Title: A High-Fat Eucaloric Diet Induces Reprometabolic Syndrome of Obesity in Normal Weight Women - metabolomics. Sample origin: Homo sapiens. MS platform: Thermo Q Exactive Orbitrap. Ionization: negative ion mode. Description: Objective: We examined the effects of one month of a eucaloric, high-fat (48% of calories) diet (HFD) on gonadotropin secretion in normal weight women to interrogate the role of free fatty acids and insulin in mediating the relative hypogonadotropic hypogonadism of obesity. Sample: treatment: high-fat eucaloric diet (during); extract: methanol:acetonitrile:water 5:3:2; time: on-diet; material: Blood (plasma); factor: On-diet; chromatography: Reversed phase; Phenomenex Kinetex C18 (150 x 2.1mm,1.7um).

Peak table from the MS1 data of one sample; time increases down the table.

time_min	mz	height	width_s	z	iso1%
4.02	108.038	3.8e4	6	-	-
4.02	188.949	3.6e4	3	-	-
4.02	112.998	3.2e4	6	-	-
4.02	138.889	3.1e4	3	-	-
4.02	164.057	3.0e4	2	-	-
4.02	134.059	2.8e4	3	-	-
4.02	160.051	1.9e5	25	-	-
4.02	161.046	1.8e5	17	-	-
4.02	187.062	1.6e5	15	-	-
4.02	115.029	1.2e5	22	-	-
4.02	173.046	1.2e5	17	-	-
4.02	112.050	1.1e5	20	-	-
4.02	125.071	7.5e4	16	-	-
4.02	66.008	7.3e4	17	-	-
4.02	168.077	7.3e4	22	-	-
4.02	132.019	6.5e4	26	-	-
4.02	155.035	6.4e4	11	-	-
4.02	158.035	6.3e4	19	-	-
4.02	190.062	6.0e4	21	-	-
4.02	139.061	5.6e4	24	-	-
4.02	106.043	5.0e4	7	-	-
4.02	232.084	4.9e4	15	-	-
4.02	229.084	4.3e4	15	-	-
4.02	199.073	4.0e4	8	-	-
4.02	146.046	3.7e4	3	-	-
4.02	218.104	3.5e4	17	-	-
4.02	226.073	3.4e4	12	-	-
4.02	92.013	3.3e4	12	-	-
4.02	171.077	3.1e4	8	-	-
4.02	111.038	3.0e4	9	-	-
4.02	192.088	2.8e4	7	-	-
4.03	238.969	2.8e4	3	-	-
4.04	218.853	1.1e5	12	-	-
4.04	316.890	5.8e4	10	-	-
4.04	150.889	3.4e4	14	-	-
4.05	274.884	8.9e4	16	-	-
4.05	296.829	8.8e4	10	-	-
4.05	256.927	7.2e4	22	-	-
4.05	231.088	3.8e4	3	-	-
4.05	176.894	3.6e4	10	-	-
4.05	208.072	3.4e4	4	-	-
4.06	217.854	3.2e5	12	-	-
4.06	186.067	3.4e4	9	-	-
4.06	116.935	2.9e4	2	-	-
4.06	188.082	3.2e4	3	-	-
4.07	154.974	5.6e4	14	-	-
4.08	178.061	1.6e5	27	-	-
4.08	78.958	1.1e5	18	-	-
4.08	147.030	6.3e4	19	-	-
4.08	172.051	6.2e4	15	-	-
4.08	149.054	5.8e4	22	-	-
4.08	114.935	4.7e4	13	-	-
4.08	123.038	4.5e4	22	-	-
4.08	164.065	3.7e4	17	-	-
4.08	113.059	2.5e4	4	-	-
4.09	133.040	1.8e5	26	-	-
4.09	116.923	1.6e5	2	-	-
4.09	292.837	1.0e5	9	-	-
4.09	316.779	8.5e4	7	-	-
4.09	196.894	7.4e4	14	-	-
4.09	134.896	5.2e4	8	-	-
4.09	195.088	3.7e4	9	-	-
4.09	185.046	3.6e4	17	-	-
4.09	136.039	2.8e4	3	-	-
4.10	219.088	6.5e4	23	-	-
4.10	115.006	4.1e4	23	-	-
4.10	199.850	4.0e4	9	-	-
4.10	220.084	3.7e4	14	-	-
4.10	198.901	3.7e4	3	-	-
4.10	246.100	3.4e4	9	-	-
4.11	339.796	9.2e4	15	-	-
4.11	214.859	1.5e5	11	-	-
4.11	338.795	1.4e5	15	-	-
4.11	200.858	1.4e5	12	-	-
4.11	336.796	6.7e4	13	-	-
4.11	210.921	5.5e4	20	-	-
4.11	213.078	4.5e4	9	-	-
4.11	317.779	3.4e4	6	-	-
4.11	170.046	3.0e4	1	-	-
4.12	174.946	3.0e5	18	-	-
4.12	88.987	1.7e5	19	-	-
4.12	340.796	1.7e5	15	1	22
4.12	285.990	1.3e5	9	-	-
4.12	337.797	1.3e5	13	-	-
4.12	334.798	9.3e4	14	-	-
4.12	288.899	5.7e4	11	-	-
4.12	276.879	3.8e4	16	-	-
4.12	165.066	3.7e4	13	-	-
4.12	133.922	3.1e4	4	-	-
4.12	116.923	1.5e5	3	-	-
4.12	108.044	6.3e4	23	-	-
4.12	176.057	5.1e4	13	-	-
4.12	122.024	4.9e4	25	-	-
4.12	178.073	4.0e4	18	-	-
4.12	145.040	3.5e4	13	-	-
4.12	197.083	3.3e4	4	-	-
4.12	215.914	2.6e4	2	-	-
4.13	241.933	5.2e4	20	-	-
4.14	116.934	3.6e4	8	-	-
4.14	286.998	3.5e4	9	-	-
4.14	201.904	3.2e4	11	-	-
4.14	184.903	4.6e4	18	-	-
4.15	121.039	4.1e5	24	1	7
4.15	240.933	3.2e5	20	-	-
4.15	234.872	2.1e5	37	-	-
4.15	210.958	1.9e5	12	-	-
4.15	189.007	1.8e5	23	-	-
4.15	254.949	1.7e5	12	-	-
4.15	223.977	1.4e5	9	-	-
4.15	188.009	1.4e5	9	-	-
4.15	134.959	1.3e5	10	-	-
4.15	203.023	1.3e5	23	-	-
4.15	116.924	1.3e5	15	-	-
4.15	244.924	8.8e4	22	-	-
4.15	167.057	7.5e4	14	-	-
4.15	242.930	7.2e4	10	-	-
4.15	230.909	7.1e4	22	-	-
4.15	181.072	6.8e4	15	-	-
4.15	85.039	6.3e4	30	-	-
4.15	129.003	6.0e4	8	-	-
4.15	237.992	5.9e4	11	-	-
4.15	217.073	5.4e4	21	-	-
4.15	159.030	5.0e4	26	-	-
4.15	177.041	4.8e4	30	-	-
4.15	162.030	4.7e4	22	-	-
4.15	212.937	4.7e4	12	-	-
4.15	272.959	4.5e4	10	-	-
4.15	255.949	4.0e4	7	-	-
4.15	178.950	4.0e4	12	-	-
4.15	198.918	3.8e4	7	-	-
4.15	174.997	3.5e4	2	-	-
4.15	156.907	3.5e4	10	-	-
4.15	173.997	3.4e4	4	-	-
4.15	276.896	3.0e4	4	-	-
4.15	214.933	2.9e4	5	-	-
4.15	231.088	2.8e4	3	-	-
4.15	196.905	6.6e4	9	-	-
4.16	236.992	3.6e5	14	-	-
4.16	176.046	7.1e4	17	-	-
4.16	165.041	5.3e4	25	-	-
4.16	182.961	4.2e4	14	-	-
4.16	202.903	3.7e4	12	-	-
4.16	206.068	3.6e4	15	-	-
4.16	208.072	3.6e4	15	-	-
4.16	189.041	3.1e4	14	-	-
4.16	221.068	3.0e4	7	-	-
4.16	170.978	2.6e4	7	-	-
4.16	258.922	2.5e4	4	-	-
4.16	198.931	2.5e4	6	-	-
4.17	119.024	2.1e5	24	-	-
4.17	98.035	1.8e5	24	-	-
4.17	224.974	1.6e5	9	-	-
4.17	179.057	1.2e5	20	-	-
4.17	193.072	1.1e5	19	-	-
4.17	112.039	1.1e5	28	-	-
4.17	137.046	1.0e5	24	-	-
4.17	238.990	7.5e4	11	-	-
4.17	258.943	4.9e4	6	-	-
4.17	196.072	4.6e4	15	-	-
4.17	142.061	4.4e4	20	-	-
4.17	262.881	3.1e4	5	-	-
4.17	116.961	3.1e4	7	-	-
4.17	127.050	2.1e5	36	-	-
4.17	96.976	1.2e5	7	-	-
4.17	94.028	1.2e5	24	-	-
4.17	84.019	7.6e4	24	-	-
4.17	152.970	7.6e4	13	-	-
4.17	114.987	5.3e4	20	-	-
4.17	117.003	5.0e4	11	-	-
4.17	123.030	3.4e4	23	-	-
4.17	77.013	2.8e4	13	-	-
4.17	100.924	2.4e4	5	-	-
4.18	158.892	3.4e5	30	-	-
4.18	132.922	2.4e5	31	-	-
4.18	139.050	2.1e5	30	-	-
4.18	180.965	1.9e5	10	1	16
4.18	130.982	1.8e5	11	-	-
4.18	154.061	1.8e5	31	-	-
4.18	151.050	1.3e5	27	-	-
4.18	194.981	1.1e5	11	-	-
4.18	98.043	6.0e4	19	-	-
4.18	256.946	3.9e4	11	-	-
4.18	163.050	3.8e4	15	-	-
4.18	156.962	3.3e4	5	-	-
4.18	260.902	3.3e4	16	-	-
4.18	300.900	3.0e4	10	-	-
4.18	136.039	3.0e4	5	-	-
4.18	196.977	2.9e4	6	-	-
4.18	169.908	2.5e4	3	-	-
4.18	138.018	2.4e4	9	-	-
4.18	164.895	3.7e5	30	-	-
4.18	161.893	3.6e5	25	-	-
4.18	144.998	2.0e5	10	-	-
4.18	209.961	1.5e5	10	-	-
4.18	135.019	1.0e5	25	-	-
4.18	159.014	1.0e5	8	-	-
4.18	162.954	9.9e4	10	-	-
4.18	204.904	4.9e4	23	-	-
4.18	218.068	4.2e4	18	-	-
4.18	230.948	3.1e4	8	-	-
4.18	230.068	2.5e4	3	-	-
4.19	96.976	1.0e5	3	-	-
4.20	293.892	2.5e4	2	-	-
4.22	217.003	4.3e5	17	1	8
4.22	240.871	3.5e5	37	-	-
4.22	140.045	3.0e5	26	-	-
4.22	238.870	2.3e5	35	-	-
4.22	152.046	2.2e5	27	-	-
4.22	166.061	2.0e5	19	-	-
4.22	239.871	1.4e5	36	-	-
4.22	169.061	1.2e5	21	-	-
4.22	149.035	6.4e4	27	-	-
4.22	94.003	5.8e4	16	-	-
4.22	124.039	5.4e4	35	-	-
4.22	194.056	5.3e4	23	-	-
4.22	167.045	4.4e4	27	-	-
4.22	256.910	4.1e4	19	-	-
4.22	270.926	2.9e4	13	-	-
4.22	153.041	2.8e4	16	-	-
4.22	192.041	2.8e4	3	-	-
4.22	262.819	2.8e4	16	-	-
4.22	316.779	2.6e4	11	-	-
4.22	197.067	2.5e4	13	-	-
4.22	144.040	2.5e4	13	-	-
4.22	214.896	2.1e4	10	-	-
4.22	164.057	2.0e4	4	-	-
4.23	236.870	1.5e5	36	-	-
4.23	224.938	1.2e5	18	-	-
4.23	131.045	3.3e4	4	-	-
4.23	90.970	3.3e4	16	-	-
4.23	341.796	2.2e4	14	-	-
4.24	96.027	2.4e4	4	-	-
4.25	146.960	2.7e5	19	-	-
4.25	238.954	9.3e4	15	-	-
4.25	118.965	9.2e4	19	-	-
4.25	132.981	6.6e4	17	-	-
4.25	246.887	5.5e4	17	-	-
4.25	189.974	5.1e4	11	-	-
4.25	209.068	4.2e4	17	-	-
4.25	184.072	3.1e4	18	-	-
4.25	221.068	3.0e4	13	-	-
4.25	92.013	2.6e4	10	-	-
4.25	125.928	2.6e4	11	-	-
4.25	195.088	2.2e4	3	-	-
4.26	252.970	3.3e4	8	-	-
4.29	178.932	4.7e4	16	-	-
4.29	117.019	3.8e4	10	-	-
4.29	172.885	3.5e4	14	-	-
4.29	116.934	2.2e4	10	-	-
4.29	124.058	2.2e4	3	-	-
4.30	196.943	5.0e4	17	-	-
4.30	168.948	3.2e4	18	-	-
4.30	210.900	2.1e4	12	-	-
4.31	292.946	1.7e4	3	-	-
4.31	192.041	1.7e4	3	-	-
4.31	142.943	1.6e4	4	-	-
4.32	237.871	2.3e5	37	-	-
4.32	150.937	5.4e4	18	-	-
4.32	200.880	3.3e4	17	-	-
4.32	192.928	2.4e4	14	-	-
4.32	99.007	2.3e4	4	-	-
4.32	158.056	2.1e4	10	-	-
4.32	290.894	2.0e4	27	-	-
4.32	199.851	2.0e4	6	-	-
4.32	254.865	2.0e4	23	-	-
4.32	200.067	1.9e4	2	-	-
4.32	147.920	1.8e4	3	-	-
4.32	215.914	1.7e4	3	-	-
4.33	206.057	1.8e4	3	-	-
4.33	232.869	1.6e4	4	-	-
4.33	99.044	1.8e4	5	-	-
4.33	260.818	1.7e4	6	-	-
4.34	96.027	1.7e4	5	-	-
4.34	145.922	1.7e4	2	-	-
4.34	192.948	1.6e4	3	-	-
4.35	139.943	1.9e4	9	-	-
4.35	164.926	1.8e4	5	-	-
4.35	198.901	1.5e4	6	-	-
4.36	256.820	1.5e4	2	-	-
4.36	253.988	2.2e4	6	-	-
4.36	269.983	1.6e4	10	-	-
4.38	259.819	1.6e4	8	-	-
4.38	242.873	1.4e5	36	-	-
4.38	116.924	7.9e4	5	-	-
4.38	256.866	3.1e4	25	-	-
4.38	190.928	2.6e4	8	-	-
4.38	94.982	2.1e4	3	-	-
4.38	149.054	1.9e4	6	-	-
4.38	190.888	1.9e4	16	-	-
4.38	241.870	1.8e4	16	-	-
4.38	183.934	1.7e4	7	-	-
4.38	189.041	1.4e4	2	-	-
4.38	247.886	1.4e4	2	-	-
4.39	175.959	1.6e4	9	-	-
4.39	185.056	1.4e4	5	-	-
4.39	186.051	1.2e4	3	-	-
4.40	100.998	1.5e5	2	-	-
4.41	253.866	2.1e4	14	-	-
4.41	192.041	1.2e4	3	-	-
4.42	142.989	1.2e4	6	-	-
4.47	158.035	1.2e4	5	-	-
4.50	272.861	2.5e4	18	-	-
4.51	266.862	1.7e4	15	-	-
4.51	200.067	1.6e4	20	-	-
4.51	185.056	1.5e4	14	-	-
4.51	271.862	1.4e4	4	-	-
4.51	187.097	1.4e4	5	-	-
4.51	172.965	1.4e4	5	-	-
4.52	147.040	1.2e4	8	-	-
4.55	116.924	4.7e4	13	-	-
4.55	115.002	2.6e4	11	-	-
4.55	270.860	1.7e4	17	-	-
4.55	250.867	1.6e4	17	-	-
4.55	172.965	1.4e4	2	-	-
4.55	124.003	1.4e4	31	-	-
4.55	154.974	1.3e4	9	-	-
4.55	151.025	1.2e4	19	-	-
4.57	116.961	1.6e4	6	-	-
4.57	129.018	1.3e4	7	-	-
4.60	172.949	1.2e4	6	-	-
4.60	88.039	1.2e4	18	-	-
4.60	212.937	1.2e4	9	-	-
4.61	118.926	1.7e5	3	-	-
4.61	141.988	1.6e4	7	-	-
4.61	277.996	1.2e4	17	-	-
4.61	159.014	1.2e4	4	-	-
4.64	192.041	1.4e4	19	-	-
4.64	150.946	1.4e4	17	-	-
4.64	172.965	1.4e4	6	-	-
4.64	116.961	1.4e4	5	-	-
4.64	241.870	1.3e4	12	-	-
4.64	183.052	1.3e4	6	-	-
4.64	80.000	1.2e4	7	-	-
4.73	118.926	1.2e5	3	-	-
4.80	118.926	1.3e5	4	-	-
4.81	172.949	1.2e4	6	-	-
4.82	118.926	1.3e5	2	-	-
4.85	172.965	1.3e4	9	-	-
4.88	85.003	4.2e5	39	-	-
4.88	118.926	1.3e5	10	-	-
4.88	115.002	1.5e4	4	-	-
4.88	188.939	1.2e4	7	-	-
4.88	155.056	1.2e4	8	-	-
